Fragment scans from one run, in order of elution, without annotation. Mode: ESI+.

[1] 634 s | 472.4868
95.0843 ... 11 / 124.0814 ... 10 / 136.0687 ... 10 / 265.1534 ... 10 / 335.1526 ... 12 / 432.4221 ... 10 / 469.5441 ... 16 / 470.3836 ... 16 / 470.4733 ... 17 / 472.4886 ... 100

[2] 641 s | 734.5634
133.0795 ... 14 / 164.0101 ... 13 / 184.0736 ... 100 / 211.2417 ... 13 / 223.1756 ... 16 / 249.2244 ... 15 / 466.5284 ... 37 / 510.5486 ... 16 / 564.6383 ... 13 / 731.6511 ... 25

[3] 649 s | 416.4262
149.0210 ... 7 / 149.1278 ... 6 / 163.0058 ... 8 / 184.8938 ... 7 / 232.1776 ... 6 / 327.9250 ... 8 / 369.2595 ... 11 / 371.3311 ... 7 / 398.1161 ... 8 / 416.4258 ... 100

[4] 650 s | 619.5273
121.0992 ... 16 / 124.0415 ... 20 / 124.0859 ... 25 / 144.0665 ... 17 / 298.3200 ... 16 / 307.3237 ... 20 / 616.5695 ... 16 / 617.4548 ... 19 / 617.5657 ... 44 / 619.5275 ... 100

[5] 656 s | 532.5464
103.0057 ... 11 / 149.1303 ... 13 / 214.1566 ... 15 / 235.2049 ... 12 / 241.2111 ... 12 / 293.2370 ... 13 / 306.2970 ... 12 / 529.5778 ... 14 / 530.5435 ... 14 / 532.5460 ... 100

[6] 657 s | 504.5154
124.0879 ... 16 / 130.0952 ... 14 / 232.0195 ... 18 / 240.2696 ... 16 / 265.2661 ... 13 / 284.2910 ... 14 / 397.2945 ... 13 / 427.3601 ... 13 / 502.5062 ... 18 / 504.5149 ... 100

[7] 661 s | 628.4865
143.0871 ... 5 / 263.1753 ... 6 / 264.2729 ... 7 / 305.2599 ... 5 / 313.2716 ... 7 / 560.5006 ... 100 / 560.5586 ... 9 / 560.6180 ... 6 / 561.5023 ... 46 / 562.5132 ... 13

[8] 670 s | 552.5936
133.0894 ... 17 / 135.1128 ... 15 / 254.2826 ... 41 / 255.2879 ... 19 / 270.2827 ... 36 / 282.3136 ... 100 / 286.3036 ... 23 / 296.2926 ... 19 / 506.5613 ... 18 / 550.6097 ... 35

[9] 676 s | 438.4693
47.9690 ... 13 / 109.0993 ... 12 / 115.0840 ... 12 / 121.1039 ... 14 / 212.2354 ... 14 / 266.3010 ... 15 / 307.0562 ... 15 / 312.3383 ... 13 / 382.3985 ... 14 / 438.4688 ... 100

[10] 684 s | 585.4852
151.1171 ... 9 / 290.2515 ... 10 / 303.2294 ... 15 / 303.2710 ... 10 / 304.2309 ... 11 / 305.2404 ... 25 / 423.8167 ... 9 / 464.5087 ... 9 / 582.5817 ... 14 / 585.4836 ... 100

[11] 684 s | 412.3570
111.0487 ... 8 / 114.0601 ... 10 / 144.0834 ... 11 / 175.1487 ... 9 / 179.0771 ... 8 / 214.1296 ... 9 / 244.1363 ... 9 / 280.3107 ... 9 / 410.4399 ... 8 / 412.3565 ... 100

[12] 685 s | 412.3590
119.0878 ... 5 / 158.1698 ... 4 / 167.0765 ... 4 / 249.2891 ... 5 / 262.1426 ... 5 / 263.2799 ... 4 / 369.2726 ... 5 / 410.4322 ... 15 / 410.4737 ... 7 / 412.3589 ... 100

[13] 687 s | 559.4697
120.0823 ... 20 / 297.3371 ... 25 / 298.2925 ... 18 / 304.2384 ... 21 / 556.5894 ... 33 / 557.4275 ... 27 / 557.4420 ... 22 / 557.4814 ... 22 / 557.5418 ... 24 / 559.4681 ... 100

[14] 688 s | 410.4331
57.9625 ... 18 / 125.1277 ... 17 / 140.1426 ... 19 / 148.9833 ... 14 / 158.1488 ... 17 / 181.1596 ... 15 / 186.1806 ... 17 / 256.2635 ... 22 / 263.1353 ... 15 / 410.4314 ... 100

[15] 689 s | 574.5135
101.0532 ... 6 / 122.0836 ... 7 / 166.0956 ... 12 / 220.1476 ... 7 / 247.2038 ... 7 / 307.3039 ... 7 / 311.2898 ... 18 / 312.2953 ... 7 / 571.5580 ... 12 / 574.5107 ... 100

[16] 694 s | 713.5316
99.1208 ... 18 / 184.0670 ... 21 / 266.1862 ... 19 / 343.2017 ... 19 / 349.2898 ... 19 / 575.5020 ... 47 / 645.5364 ... 100 / 646.5441 ... 53 / 669.2402 ... 27 / 692.4654 ... 19

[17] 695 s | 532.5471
147.0787 ... 15 / 163.1173 ... 13 / 264.2704 ... 16 / 266.2873 ... 15 / 280.3113 ... 17 / 286.3236 ... 14 / 351.6684 ... 14 / 529.5494 ... 20 / 530.5482 ... 16 / 532.5424 ... 100

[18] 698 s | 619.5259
131.1082 ... 16 / 264.2701 ... 39 / 265.2676 ... 22 / 291.2420 ... 25 / 435.2525 ... 19 / 571.5875 ... 15 / 584.5078 ... 16 / 617.5137 ... 22 / 617.5806 ... 19 / 619.5295 ... 100

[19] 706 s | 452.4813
116.1068 ... 10 / 174.1577 ... 11 / 184.2066 ... 10 / 252.2606 ... 11 / 254.2926 ... 11 / 257.2681 ... 12 / 341.1560 ... 10 / 393.0529 ... 14 / 439.4872 ... 12 / 452.4768 ... 100

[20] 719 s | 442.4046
109.0968 ... 7 / 137.0953 ... 9 / 165.1774 ... 7 / 177.0059 ... 7 / 289.2842 ... 7 / 307.2607 ... 7 / 310.2540 ... 7 / 334.3411 ... 7 / 427.3562 ... 7 / 442.4055 ... 100

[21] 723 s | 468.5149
196.1336 ... 8 / 209.2000 ... 11 / 226.2483 ... 11 / 240.2710 ... 17 / 254.2841 ... 11 / 258.2810 ... 9 / 413.2783 ... 8 / 454.9217 ... 8 / 466.5366 ... 31 / 468.5166 ... 100

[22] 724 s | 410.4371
97.0757 ... 67 / 148.9849 ... 69 / 183.9654 ... 100 / 213.1080 ... 70 / 214.2208 ... 82 / 256.2798 ... 62 / 365.1941 ... 62 / 369.1935 ... 57 / 378.2971 ... 57 / 388.6588 ... 75

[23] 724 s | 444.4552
107.0802 ... 12 / 124.0852 ... 12 / 126.0936 ... 13 / 153.0889 ... 11 / 194.0014 ... 12 / 194.1537 ... 12 / 251.1506 ... 12 / 397.3279 ... 11 / 442.4881 ... 14 / 444.4552 ... 100

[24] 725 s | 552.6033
226.2514 ... 32 / 254.2843 ... 49 / 256.2583 ... 34 / 282.3159 ... 100 / 464.5114 ... 32 / 494.5726 ... 50 / 495.5692 ... 35 / 534.5632 ... 48 / 550.6260 ... 48 / 552.6084 ... 88

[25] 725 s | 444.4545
95.0839 ... 8 / 124.0898 ... 8 / 139.0711 ... 9 / 177.0134 ... 9 / 177.1668 ... 9 / 178.0171 ... 9 / 248.7951 ... 7 / 309.1793 ... 8 / 442.4291 ... 9 / 444.4534 ... 100

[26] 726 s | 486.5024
103.0760 ... 15 / 122.0985 ... 12 / 123.1154 ... 18 / 139.0713 ... 11 / 148.9794 ... 11 / 163.0916 ... 12 / 190.0753 ... 15 / 255.2804 ... 16 / 297.1739 ... 11 / 486.5052 ... 100

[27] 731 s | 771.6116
158.9906 ... 24 / 221.1032 ... 25 / 239.0991 ... 36 / 275.0781 ... 24 / 494.5689 ... 100 / 495.5754 ... 51 / 588.5396 ... 28 / 614.9665 ... 32 / 729.4562 ... 23 / 771.6191 ... 46

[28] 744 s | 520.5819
98.0694 ... 13 / 223.1687 ... 13 / 240.2644 ... 17 / 264.2682 ... 37 / 270.2898 ... 17 / 270.3211 ... 21 / 304.7273 ... 12 / 436.4963 ... 12 / 509.5964 ... 12 / 520.5809 ... 100

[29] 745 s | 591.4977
103.0401 ... 14 / 282.3237 ... 13 / 312.3347 ... 13 / 326.3219 ... 13 / 336.2166 ... 13 / 588.5321 ... 17 / 589.4256 ... 17 / 589.5145 ... 19 / 589.5718 ... 20 / 591.4979 ... 100

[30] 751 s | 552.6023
133.0818 ... 34 / 201.1129 ... 26 / 240.2699 ... 31 / 254.2857 ... 56 / 255.2861 ... 34 / 282.3115 ... 90 / 508.5465 ... 63 / 509.5455 ... 51 / 550.5619 ... 40 / 552.6064 ... 100

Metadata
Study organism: Pseudomonas aeruginosa group
MS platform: maXis
Material: sputum culture in artificial CF medium
Setting: pH 5.5
Health: cystic fibrosis
Data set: WinCF pH Experiments
Keywords: cystic fibrosis
